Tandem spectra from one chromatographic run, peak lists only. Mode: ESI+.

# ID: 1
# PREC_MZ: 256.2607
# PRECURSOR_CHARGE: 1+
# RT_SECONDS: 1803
[110.1160, 2]
[124.1579, 7]
[133.1618, 4]
[158.1703, 7]
[159.1009, 3]
[160.9947, 2]
[173.0244, 6]
[185.0834, 3]
[196.1585, 19]
[197.2088, 4]
[198.1586, 19]
[199.1050, 3]
[210.2106, 20]
[212.9395, 4]
[214.0007, 16]
[220.1678, 28]
[228.1831, 7]
[229.1166, 5]
[238.1620, 100]
[239.1896, 57]

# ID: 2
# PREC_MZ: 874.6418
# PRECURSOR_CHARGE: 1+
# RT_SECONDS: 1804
[504.5095, 3]
[510.4438, 3]
[595.2114, 4]
[601.5060, 3]
[644.5159, 2]
[650.4138, 4]
[682.6801, 3]
[686.5347, 4]
[689.6178, 100]
[690.6002, 3]
[730.6812, 3]
[742.5399, 3]
[749.9370, 3]
[776.3743, 2]
[787.5701, 24]
[788.5078, 4]
[789.4598, 8]
[800.6195, 4]
[814.6088, 7]
[815.5143, 7]
[816.2603, 3]
[830.6353, 3]
[838.8141, 6]
[839.5557, 3]
[842.4572, 6]
[856.5807, 31]
[857.6478, 3]
[865.6915, 5]

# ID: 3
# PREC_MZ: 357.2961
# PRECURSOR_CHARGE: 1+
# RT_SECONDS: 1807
[95.0845, 3]
[115.0375, 51]
[209.9112, 3]
[227.9220, 16]
[237.9182, 5]
[266.2150, 2]
[267.9642, 31]
[268.9929, 8]
[276.8110, 3]
[279.9511, 3]
[285.0056, 11]
[286.0056, 9]
[287.0031, 42]
[288.0010, 3]
[298.8440, 2]
[316.8541, 100]
[317.8564, 4]
[326.8494, 27]
[339.2517, 3]

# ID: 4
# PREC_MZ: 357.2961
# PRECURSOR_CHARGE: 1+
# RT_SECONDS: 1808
[115.0174, 31]
[132.9940, 22]
[227.2028, 11]
[245.1309, 100]
[269.0889, 9]
[277.2152, 4]
[283.3351, 5]
[287.2059, 3]
[297.1913, 3]
[298.1745, 3]
[311.2976, 4]
[315.3823, 6]
[339.3253, 22]
[340.1472, 6]
[341.1177, 3]
[348.7307, 6]

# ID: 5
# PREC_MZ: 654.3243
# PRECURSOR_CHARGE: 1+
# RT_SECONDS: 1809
[311.3370, 5]
[370.1837, 6]
[396.2461, 2]
[440.2192, 2]
[482.4848, 3]
[569.2905, 12]
[591.3787, 3]
[594.2801, 5]
[596.1304, 5]
[597.2615, 4]
[598.2627, 12]
[610.1861, 3]
[612.0576, 2]
[618.0585, 5]
[622.6690, 3]
[626.6779, 3]
[636.4229, 21]
[637.3055, 100]

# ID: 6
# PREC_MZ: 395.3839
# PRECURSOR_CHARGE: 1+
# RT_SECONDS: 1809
[95.0846, 39]
[97.1002, 55]
[107.0841, 3]
[109.1000, 100]
[111.1157, 55]
[121.0996, 6]
[123.1155, 66]
[125.0945, 3]
[125.1310, 23]
[127.1102, 16]
[135.1152, 8]
[137.1309, 46]
[139.1469, 5]
[149.1307, 22]
[151.1463, 56]
[163.1461, 7]
[165.1617, 20]
[167.1415, 2]
[177.1620, 9]
[179.1771, 8]
[191.1771, 23]
[193.1927, 9]
[205.1922, 5]
[207.2078, 3]
[219.2073, 2]
[233.2237, 9]
[235.2382, 5]
[395.3818, 8]

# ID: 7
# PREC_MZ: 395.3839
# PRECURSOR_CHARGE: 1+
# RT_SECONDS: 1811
[111.0940, 39]
[123.0848, 39]
[125.1415, 37]
[127.1193, 24]
[137.0577, 55]
[139.1111, 24]
[151.1145, 67]
[153.1816, 21]
[165.1734, 54]
[177.2278, 11]
[179.1990, 34]
[191.1937, 33]
[193.1772, 65]
[221.2010, 11]
[233.2126, 30]
[235.2707, 26]
[251.1824, 14]
[253.2425, 11]
[275.2325, 11]
[289.3067, 11]
[317.3675, 20]
[333.3388, 16]
[335.3338, 31]
[349.3111, 12]
[351.3038, 18]
[359.3727, 94]
[377.4228, 100]
[378.2989, 15]

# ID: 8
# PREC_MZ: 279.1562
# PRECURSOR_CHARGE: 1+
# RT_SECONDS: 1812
[87.0937, 2]
[119.1237, 4]
[121.0922, 4]
[135.1794, 4]
[139.0591, 6]
[149.1546, 21]
[167.0567, 8]
[188.0030, 3]
[189.1050, 3]
[191.0909, 3]
[199.2128, 3]
[205.0171, 100]
[209.0044, 3]
[219.0635, 6]
[223.2066, 11]
[233.1568, 8]
[235.2163, 8]
[236.1004, 4]
[237.0048, 2]
[243.1280, 5]
[247.1447, 7]
[261.3044, 40]

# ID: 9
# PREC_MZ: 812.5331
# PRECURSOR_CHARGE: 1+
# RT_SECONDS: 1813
[184.0322, 7]
[199.1628, 6]
[207.9055, 69]
[227.2673, 22]
[375.0934, 4]
[530.2426, 3]
[605.6312, 75]
[627.5801, 47]
[629.7523, 4]
[662.8737, 4]
[671.7185, 6]
[679.5205, 4]
[686.5294, 4]
[694.6451, 4]
[696.1740, 6]
[714.6685, 49]
[725.5504, 100]
[727.3182, 7]
[732.7583, 4]
[750.4281, 9]
[753.5942, 19]
[755.2545, 4]
[768.4305, 8]
[769.4371, 4]
[776.9547, 11]
[780.4724, 5]
[794.5928, 39]
[795.6101, 4]

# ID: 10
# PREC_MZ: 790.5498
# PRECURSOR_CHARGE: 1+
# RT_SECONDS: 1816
[172.9870, 2]
[184.0725, 10]
[397.3402, 2]
[548.2921, 4]
[560.5555, 2]
[591.2740, 7]
[605.5320, 100]
[641.5302, 3]
[645.4315, 2]
[650.3101, 12]
[666.6588, 2]
[684.2656, 2]
[690.5609, 5]
[691.4401, 3]
[702.2295, 4]
[703.5769, 3]
[704.7189, 9]
[708.3711, 4]
[730.9913, 5]
[731.6050, 19]
[733.1125, 2]
[746.4706, 7]
[747.4014, 4]
[756.5125, 2]
[758.5139, 5]
[772.5481, 45]
[773.5748, 11]
[776.8920, 3]

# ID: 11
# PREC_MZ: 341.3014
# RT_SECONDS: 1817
[97.1159, 15]
[111.0647, 11]
[117.0952, 3]
[123.0428, 19]
[125.1156, 5]
[137.0835, 13]
[139.1256, 2]
[141.1706, 2]
[149.1335, 4]
[151.1631, 5]
[153.1410, 3]
[155.1953, 2]
[163.1803, 3]
[185.0286, 2]
[191.2357, 3]
[193.1821, 7]
[207.1328, 4]
[209.1250, 3]
[211.1439, 2]
[221.0840, 3]
[267.3300, 68]
[281.1464, 5]
[285.2926, 100]
[299.2309, 8]
[305.2614, 2]
[309.3413, 3]
[323.3156, 17]
[324.2505, 3]

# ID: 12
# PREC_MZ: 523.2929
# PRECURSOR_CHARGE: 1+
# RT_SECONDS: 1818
[117.0057, 11]
[193.0144, 10]
[221.0705, 8]
[297.1575, 2]
[309.1120, 8]
[325.1447, 46]
[400.3786, 3]
[401.2255, 100]
[505.1998, 9]

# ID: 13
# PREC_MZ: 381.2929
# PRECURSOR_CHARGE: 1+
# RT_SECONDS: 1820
[125.0561, 7]
[137.1539, 6]
[177.1968, 2]
[189.1511, 3]
[209.1451, 3]
[225.2406, 5]
[231.1752, 3]
[233.2650, 2]
[251.3102, 2]
[253.2591, 3]
[255.0908, 5]
[261.2804, 3]
[263.1950, 2]
[293.0559, 3]
[296.1338, 3]
[301.1147, 2]
[307.3732, 7]
[321.1445, 13]
[323.2905, 4]
[325.3262, 3]
[331.2039, 2]
[335.1943, 4]
[337.3212, 3]
[342.9896, 2]
[346.3528, 3]
[363.3534, 60]
[364.3080, 10]
[381.2945, 100]

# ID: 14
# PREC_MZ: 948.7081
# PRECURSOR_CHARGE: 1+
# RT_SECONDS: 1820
[97.0468, 3]
[97.1001, 9]
[111.1154, 6]
[117.0896, 14]
[121.0027, 4]
[131.0685, 11]
[133.0841, 100]
[152.0786, 3]
[158.9594, 3]
[175.0944, 3]
[177.1099, 22]
[184.0695, 8]
[243.2034, 3]
[286.9897, 4]
[297.0089, 3]
[459.7155, 3]
[465.3336, 3]
[595.8188, 3]
[877.9199, 3]

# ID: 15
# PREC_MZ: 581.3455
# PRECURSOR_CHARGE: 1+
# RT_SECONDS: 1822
[94.0588, 2]
[100.9378, 3]
[116.8747, 2]
[140.1051, 3]
[147.1151, 6]
[184.0706, 13]
[201.8866, 2]
[239.0441, 5]
[296.8097, 2]
[298.3016, 3]
[337.0192, 37]
[362.3441, 2]
[391.9704, 3]
[393.0812, 43]
[394.9925, 3]
[443.3282, 3]
[469.1099, 22]
[516.2503, 2]
[525.1726, 100]
[526.1772, 4]

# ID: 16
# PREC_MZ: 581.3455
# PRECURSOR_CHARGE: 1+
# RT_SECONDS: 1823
[184.2110, 3]
[295.1605, 2]
[316.2854, 3]
[320.8580, 2]
[387.3475, 3]
[435.3967, 2]
[443.3637, 2]
[497.1080, 5]
[505.1276, 2]
[507.4802, 5]
[518.7007, 2]
[519.4932, 6]
[520.6272, 6]
[521.3177, 10]
[522.2829, 5]
[523.4413, 10]
[525.1943, 100]
[526.2263, 11]
[536.6979, 5]
[538.2651, 2]
[539.5380, 3]
[545.5979, 9]
[553.9838, 2]
[562.5984, 10]
[563.3929, 22]
[564.3963, 9]
[565.0770, 2]
[572.2972, 5]

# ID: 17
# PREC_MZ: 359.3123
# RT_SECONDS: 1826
[91.0534, 3]
[193.0980, 4]
[229.9210, 3]
[267.9639, 12]
[268.2975, 6]
[269.9623, 28]
[288.9995, 3]
[300.8409, 4]
[318.8521, 100]
[319.8530, 4]
[328.8472, 29]

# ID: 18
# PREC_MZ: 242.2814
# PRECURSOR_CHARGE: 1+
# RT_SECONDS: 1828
[128.0121, 6]
[136.0893, 7]
[139.1686, 13]
[141.0248, 3]
[142.0970, 7]
[166.0468, 5]
[172.1884, 7]
[178.9527, 9]
[181.1004, 6]
[182.0581, 26]
[189.1812, 6]
[197.2466, 16]
[200.2046, 13]
[201.0033, 8]
[201.8240, 3]
[207.0748, 6]
[208.1215, 6]
[224.1933, 100]
[225.0640, 88]

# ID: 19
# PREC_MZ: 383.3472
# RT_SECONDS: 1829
[109.0671, 97]
[127.0164, 64]
[155.1437, 2]
[229.1607, 2]
[233.2704, 3]
[239.1946, 5]
[241.1198, 3]
[243.1931, 3]
[253.1495, 3]
[257.3098, 2]
[259.2014, 5]
[267.2746, 2]
[271.3224, 3]
[303.2538, 4]
[309.3074, 3]
[324.7019, 3]
[327.1564, 14]
[337.3770, 3]
[341.3543, 3]
[347.1538, 4]
[365.3270, 100]
[366.2966, 9]

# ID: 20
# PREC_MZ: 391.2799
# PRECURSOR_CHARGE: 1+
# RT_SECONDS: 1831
[113.0393, 25]
[148.9568, 88]
[166.9276, 19]
[251.0308, 4]
[259.9924, 2]
[261.0729, 27]
[279.1010, 100]
[373.3117, 5]

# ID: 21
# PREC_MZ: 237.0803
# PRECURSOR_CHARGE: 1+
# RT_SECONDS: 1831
[116.9667, 82]
[134.9769, 10]
[152.9872, 3]
[195.0336, 100]
[237.0804, 7]

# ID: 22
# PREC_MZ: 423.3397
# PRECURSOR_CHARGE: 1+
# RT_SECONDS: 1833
[195.1020, 4]
[235.2647, 5]
[258.2345, 3]
[285.2335, 3]
[300.2013, 3]
[307.3593, 6]
[309.1540, 3]
[311.2145, 7]
[331.2720, 3]
[336.1928, 4]
[338.1123, 4]
[338.9675, 5]
[341.2775, 4]
[346.1332, 3]
[359.9738, 2]
[363.2222, 32]
[364.1994, 8]
[365.3543, 12]
[378.9177, 4]
[381.2477, 3]
[382.4396, 6]
[385.1668, 4]
[387.3856, 9]
[403.2261, 2]
[404.7173, 2]
[405.3952, 100]
[406.3477, 18]
[414.9890, 27]

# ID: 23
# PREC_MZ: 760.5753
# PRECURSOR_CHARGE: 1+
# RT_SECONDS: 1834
[184.0065, 100]
[281.0976, 9]
[283.1272, 4]
[431.0136, 4]
[503.0645, 3]
[504.1794, 3]
[505.1863, 11]
[506.1743, 3]
[547.5566, 4]
[575.5858, 7]
[630.4623, 2]
[675.5221, 4]
[700.5201, 3]
[702.5588, 2]
[739.1572, 4]
[742.5162, 10]
[743.5060, 14]

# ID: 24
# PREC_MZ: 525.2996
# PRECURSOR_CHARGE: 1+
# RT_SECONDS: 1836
[91.0532, 13]
[92.0566, 4]
[104.1057, 24]
[105.1091, 5]
[117.0684, 100]
[118.0717, 56]
[119.0752, 6]
[184.0707, 18]
[185.0758, 3]
[194.1022, 3]
[222.1346, 2]
[239.0430, 8]
[336.3722, 2]
[337.0181, 4]
[355.9209, 2]
[393.0739, 2]
[413.0508, 4]
[469.1107, 30]

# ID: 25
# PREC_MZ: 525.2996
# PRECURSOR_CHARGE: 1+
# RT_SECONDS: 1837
[117.0357, 6]
[117.9944, 5]
[193.0611, 8]
[194.0519, 7]
[221.0824, 4]
[222.0952, 9]
[223.1112, 4]
[298.1897, 4]
[299.0949, 2]
[310.1609, 7]
[311.2252, 4]
[312.1675, 2]
[325.1775, 10]
[326.2244, 32]
[327.1490, 32]
[401.2594, 6]
[402.1847, 47]
[403.1817, 100]
[465.2238, 5]
[467.3040, 2]
[469.1430, 9]
[470.1488, 2]
[479.4084, 2]
[507.2346, 19]
[508.2930, 10]

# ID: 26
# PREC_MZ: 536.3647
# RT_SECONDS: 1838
[104.1059, 5]
[149.0429, 21]
[155.0082, 3]
[167.0532, 3]
[184.0702, 2]
[216.0607, 3]
[221.0811, 5]
[223.0605, 4]
[281.0474, 37]
[299.0577, 40]
[321.3113, 4]
[341.0137, 5]
[344.9722, 4]
[359.0238, 6]
[364.3526, 5]
[395.3466, 100]
[415.0314, 29]
[503.0996, 5]

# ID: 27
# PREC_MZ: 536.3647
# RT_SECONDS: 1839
[281.0139, 7]
[395.3392, 38]
[475.3681, 4]
[503.1206, 10]
[518.4089, 100]
[519.1992, 27]

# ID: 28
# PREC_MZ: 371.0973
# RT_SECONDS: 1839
[111.0428, 5]
[116.9666, 19]
[128.0689, 2]
[129.0532, 3]
[159.0128, 3]
[192.8952, 2]
[195.0334, 100]
[266.9954, 6]
[268.9463, 8]
[285.0059, 28]
[310.9926, 8]
[329.0025, 8]
[353.0400, 3]
[355.0653, 31]

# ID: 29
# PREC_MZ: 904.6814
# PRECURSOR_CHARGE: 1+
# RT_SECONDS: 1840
[97.1000, 10]
[111.1154, 8]
[117.0892, 16]
[131.0683, 7]
[133.0842, 100]
[163.8842, 2]
[168.1244, 2]
[175.0930, 3]
[177.1096, 23]
[184.0708, 31]
[221.1353, 4]
[223.1116, 2]
[817.5771, 2]
[833.6895, 2]

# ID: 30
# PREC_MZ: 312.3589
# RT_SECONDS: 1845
[114.0980, 2]
[138.0726, 4]
[149.1269, 4]
[158.1436, 3]
[160.1272, 2]
[181.1992, 3]
[193.1760, 3]
[207.1866, 2]
[227.1249, 4]
[234.2891, 4]
[249.2112, 3]
[250.2624, 2]
[252.1647, 12]
[253.0201, 6]
[263.2745, 3]
[265.9076, 3]
[269.9039, 5]
[275.2651, 5]
[276.3063, 7]
[277.3268, 32]
[282.2414, 2]
[294.2755, 34]
[295.3206, 100]

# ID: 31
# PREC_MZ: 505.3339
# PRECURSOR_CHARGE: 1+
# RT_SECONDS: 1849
[183.8611, 5]
[283.0782, 5]
[347.0794, 6]
[369.0926, 5]
[372.2464, 6]
[374.8176, 5]
[403.3572, 5]
[405.3136, 10]
[411.1961, 8]
[419.3576, 12]
[420.0682, 17]
[421.0797, 10]
[423.3453, 5]
[433.4529, 6]
[443.3454, 8]
[444.2588, 6]
[445.1201, 14]
[446.1703, 11]
[447.1530, 11]
[451.2792, 8]
[464.0614, 5]
[469.3534, 10]
[478.2229, 10]
[480.0528, 5]
[487.3247, 61]
[488.3769, 54]
[489.4697, 11]
[496.8380, 100]

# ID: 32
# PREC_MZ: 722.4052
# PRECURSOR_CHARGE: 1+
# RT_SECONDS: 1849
[184.0709, 8]
[185.0742, 1]
[191.1405, 2]
[213.1220, 19]
[532.2706, 49]
[722.4042, 100]

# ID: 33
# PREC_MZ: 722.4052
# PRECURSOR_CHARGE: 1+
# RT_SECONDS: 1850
[184.0117, 3]
[213.0588, 3]
[532.2933, 100]
[533.3154, 11]
[705.5411, 5]

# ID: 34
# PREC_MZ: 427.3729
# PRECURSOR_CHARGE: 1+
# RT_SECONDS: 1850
[101.0585, 54]
[106.8872, 2]
[111.0427, 100]
[129.0530, 64]
[147.0633, 6]
[269.2075, 9]
[409.3466, 3]

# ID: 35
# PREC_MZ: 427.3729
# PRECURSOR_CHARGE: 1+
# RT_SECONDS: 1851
[111.0581, 3]
[129.0043, 14]
[141.1090, 2]
[269.1526, 100]
[287.1913, 23]
[367.2892, 4]
[409.3868, 5]

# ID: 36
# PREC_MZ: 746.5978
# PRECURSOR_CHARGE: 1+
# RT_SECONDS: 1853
[183.9938, 100]
[191.1062, 5]
[339.3826, 2]
[547.3956, 7]
[561.6677, 5]
[603.6029, 2]
[605.6331, 12]
[617.5153, 2]
[641.6069, 2]
[644.5931, 2]
[645.4238, 10]
[661.5454, 3]
[683.2181, 3]
[686.3644, 4]
[687.5062, 3]
[690.4430, 2]
[701.4484, 10]
[703.5231, 5]
[710.6194, 2]
[728.4946, 18]
[729.4513, 15]
[734.5782, 2]

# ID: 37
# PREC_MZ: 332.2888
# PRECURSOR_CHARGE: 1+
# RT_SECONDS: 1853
[91.0531, 4]
[98.9826, 1]
[119.0839, 8]
[172.8202, 1]
[173.8078, 1]
[178.9400, 1]
[198.2045, 1]
[212.2347, 2]
[212.9514, 1]
[235.8512, 1]
[240.2651, 10]
[248.1973, 7]
[267.9329, 1]
[290.2438, 33]
[332.2901, 100]

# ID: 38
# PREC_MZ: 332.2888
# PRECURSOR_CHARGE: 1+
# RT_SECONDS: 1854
[91.0595, 3]
[121.9929, 6]
[140.0241, 3]
[171.2040, 4]
[192.0231, 3]
[203.1099, 13]
[211.0492, 6]
[212.1953, 7]
[247.0871, 3]
[247.7989, 6]
[249.8932, 4]
[252.9083, 4]
[268.2053, 9]
[270.1183, 7]
[272.2037, 6]
[274.0505, 5]
[286.0320, 9]
[287.1387, 10]
[290.3259, 100]
[291.1554, 9]
[296.0473, 2]
[300.2886, 6]
[303.3126, 9]
[304.2762, 14]
[312.3227, 3]
[314.2723, 35]
[315.2946, 36]
[316.0570, 9]

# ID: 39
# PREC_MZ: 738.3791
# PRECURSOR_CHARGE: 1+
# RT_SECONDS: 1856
[545.2980, 4]
[546.2975, 3]
[548.2466, 88]
[549.2748, 2]
[680.3116, 4]
[681.3512, 5]
[682.3983, 3]
[694.3497, 100]
[695.3364, 96]
[696.4664, 2]
[702.5699, 2]
[719.5758, 3]
[720.4622, 4]
[722.4613, 2]

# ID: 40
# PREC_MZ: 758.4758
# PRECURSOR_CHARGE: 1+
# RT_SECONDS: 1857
[184.0686, 100]
[221.0867, 3]
[281.0261, 25]
[299.1208, 4]
[307.2240, 4]
[341.0479, 10]
[355.1058, 4]
[367.2672, 4]
[392.4057, 5]
[429.1810, 19]
[503.0473, 42]
[536.8888, 3]
[573.5414, 15]
[617.5956, 7]
[660.7360, 4]
[673.4293, 6]
[696.2872, 4]
[698.6057, 7]
[699.3971, 17]
[702.3812, 8]
[714.4677, 3]
[722.4492, 4]
[723.7899, 6]
[726.4318, 4]
[740.2540, 29]
[741.3660, 23]
[742.2805, 7]
[748.9645, 4]

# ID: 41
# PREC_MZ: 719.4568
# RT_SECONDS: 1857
[135.0787, 3]
[184.0708, 100]
[185.0743, 10]
[191.1404, 29]
[192.1437, 23]
[193.1466, 3]

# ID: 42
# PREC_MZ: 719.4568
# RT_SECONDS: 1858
[184.0040, 9]
[191.0992, 3]
[192.1277, 3]
[509.3165, 2]
[533.5702, 4]
[534.3653, 5]
[590.3571, 4]
[621.6066, 3]
[644.4087, 4]
[645.5844, 6]
[646.4429, 20]
[659.5283, 2]
[663.4397, 3]
[701.3157, 15]
[702.4146, 100]
[703.2788, 3]

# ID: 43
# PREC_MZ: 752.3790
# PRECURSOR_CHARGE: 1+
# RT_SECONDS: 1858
[184.0708, 3]
[191.1404, 2]
[213.1219, 5]
[245.1117, 4]
[340.1225, 2]
[530.2553, 12]
[546.2493, 2]
[548.2651, 2]
[562.2444, 55]
[652.2905, 2]
[694.3367, 2]
[695.3075, 4]
[709.3591, 3]
[752.3778, 100]

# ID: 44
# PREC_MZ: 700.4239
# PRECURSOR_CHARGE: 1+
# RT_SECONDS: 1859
[95.9904, 3]
[101.1221, 3]
[104.1060, 12]
[135.0790, 6]
[137.1332, 4]
[152.0044, 5]
[159.1567, 4]
[184.0708, 91]
[191.1408, 11]
[215.8683, 5]
[219.1715, 31]
[221.0867, 9]
[264.0922, 100]
[293.2534, 5]
[360.6842, 4]
[388.6998, 4]
[424.4820, 4]
[482.2556, 70]
[483.2568, 8]
[519.2686, 8]
[559.4267, 4]
[574.9161, 4]
[636.5811, 4]
[700.4241, 50]

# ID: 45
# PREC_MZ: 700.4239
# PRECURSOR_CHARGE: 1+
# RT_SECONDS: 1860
[184.0050, 10]
[191.1209, 21]
[264.0401, 6]
[350.7655, 4]
[410.3038, 22]
[415.3407, 3]
[451.1540, 3]
[471.1927, 5]
[477.3304, 3]
[482.3076, 86]
[483.0575, 5]
[508.4091, 3]
[532.1262, 17]
[532.8102, 4]
[588.2621, 17]
[588.9079, 5]
[615.0548, 6]
[616.7056, 4]
[640.3831, 4]
[642.7018, 8]
[644.3503, 100]
[650.5960, 3]
[656.2979, 5]
[657.5098, 5]
[662.2010, 5]
[681.8933, 9]
[682.5547, 9]
[683.5469, 10]

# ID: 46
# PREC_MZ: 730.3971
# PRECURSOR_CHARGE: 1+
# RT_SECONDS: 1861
[109.1000, 5]
[133.0841, 2]
[135.0789, 11]
[149.0939, 5]
[151.0735, 13]
[163.1460, 5]
[165.0891, 4]
[169.1105, 2]
[177.1250, 20]
[179.1409, 4]
[184.0709, 100]
[185.1516, 8]
[191.1404, 69]
[205.1194, 46]
[207.1349, 33]
[329.2408, 3]
[330.2416, 3]
[339.2836, 4]
[383.2386, 6]
[496.2718, 8]
[511.2576, 3]
[512.2675, 2]
[524.2628, 4]
[540.2583, 2]
[543.0095, 2]
[628.4883, 2]
[702.4017, 3]
[730.3983, 4]

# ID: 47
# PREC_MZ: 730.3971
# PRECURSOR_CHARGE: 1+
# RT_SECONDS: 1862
[184.0467, 10]
[292.9484, 10]
[329.2554, 18]
[472.4437, 9]
[496.3055, 47]
[510.2618, 17]
[511.2439, 27]
[512.3990, 13]
[524.3687, 45]
[540.3857, 13]
[562.3579, 8]
[578.7528, 7]
[624.4038, 9]
[630.6172, 9]
[644.7078, 8]
[646.4880, 9]
[668.5343, 8]
[670.2362, 30]
[672.4325, 18]
[674.4292, 100]
[685.1260, 8]
[686.5989, 8]
[690.8768, 11]
[702.5983, 53]
[711.5569, 24]
[712.6716, 73]
[713.5059, 9]
[721.8711, 10]

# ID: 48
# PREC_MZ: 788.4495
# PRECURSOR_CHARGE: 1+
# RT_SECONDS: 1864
[184.0182, 35]
[199.1044, 7]
[441.3649, 7]
[496.3550, 11]
[508.2069, 6]
[524.0223, 5]
[568.6632, 8]
[570.5630, 7]
[603.5132, 13]
[630.2233, 8]
[632.8188, 5]
[676.2897, 7]
[683.2804, 7]
[686.5714, 7]
[690.6163, 8]
[703.6277, 8]
[714.4417, 6]
[728.4963, 15]
[729.5431, 32]
[730.6124, 9]
[737.6494, 13]
[745.4547, 7]
[748.1587, 6]
[752.4976, 13]
[770.5164, 100]
[771.5051, 44]
[779.3219, 10]
[788.4515, 51]

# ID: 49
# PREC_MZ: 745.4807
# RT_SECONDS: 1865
[183.9889, 60]
[191.1537, 52]
[410.1481, 34]
[411.1016, 9]
[461.3333, 5]
[508.4568, 5]
[526.4821, 6]
[532.2021, 25]
[539.4103, 6]
[554.2354, 11]
[555.3097, 22]
[556.7137, 5]
[588.4398, 37]
[604.5055, 11]
[644.4156, 99]
[647.5579, 7]
[660.1934, 7]
[684.6254, 14]
[685.6538, 11]
[686.7284, 6]
[687.6487, 12]
[699.5111, 6]
[700.5300, 100]
[703.1774, 6]
[708.7883, 8]
[726.6583, 13]
[727.4745, 43]
[728.4700, 12]

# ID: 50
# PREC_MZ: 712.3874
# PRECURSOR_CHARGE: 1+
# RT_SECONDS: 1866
[311.2221, 6]
[318.2853, 7]
[319.2809, 7]
[384.2478, 7]
[393.2686, 7]
[405.2669, 9]
[522.2078, 15]
[550.0319, 6]
[551.3793, 6]
[571.0393, 7]
[588.7751, 6]
[589.6636, 11]
[593.3722, 11]
[613.4864, 9]
[614.3292, 6]
[623.4988, 9]
[626.3353, 21]
[628.3798, 13]
[629.6519, 7]
[652.2507, 8]
[653.3992, 17]
[655.2854, 12]
[656.5067, 26]
[668.3224, 6]
[682.3918, 9]
[684.4117, 100]
[685.1724, 11]
[709.5417, 5]

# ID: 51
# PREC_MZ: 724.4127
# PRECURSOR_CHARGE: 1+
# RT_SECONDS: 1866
[191.1405, 4]
[192.1439, 2]
[213.1220, 32]
[214.1255, 16]
[215.1284, 2]
[532.2709, 29]
[533.2739, 73]
[534.2766, 25]
[724.4116, 100]

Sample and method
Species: Homo sapiens
MS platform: LTQ Orbitrap Velos
Study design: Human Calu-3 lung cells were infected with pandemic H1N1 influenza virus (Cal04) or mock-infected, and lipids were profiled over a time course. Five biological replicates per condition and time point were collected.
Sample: time: 7 h; extract: MPLEx chloroform/methanol, organic phase (lipids); material: cultured lung cells, lipid extract; strain: Calu-3; method: lipidomics LC-MS/MS, positive mode, C18 column, LTQ Orbitrap Velos; treatment: pandemic H1N1 influenza virus (Cal04)
Project: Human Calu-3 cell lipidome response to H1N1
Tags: omics, lipidomics, H7N9
Accession: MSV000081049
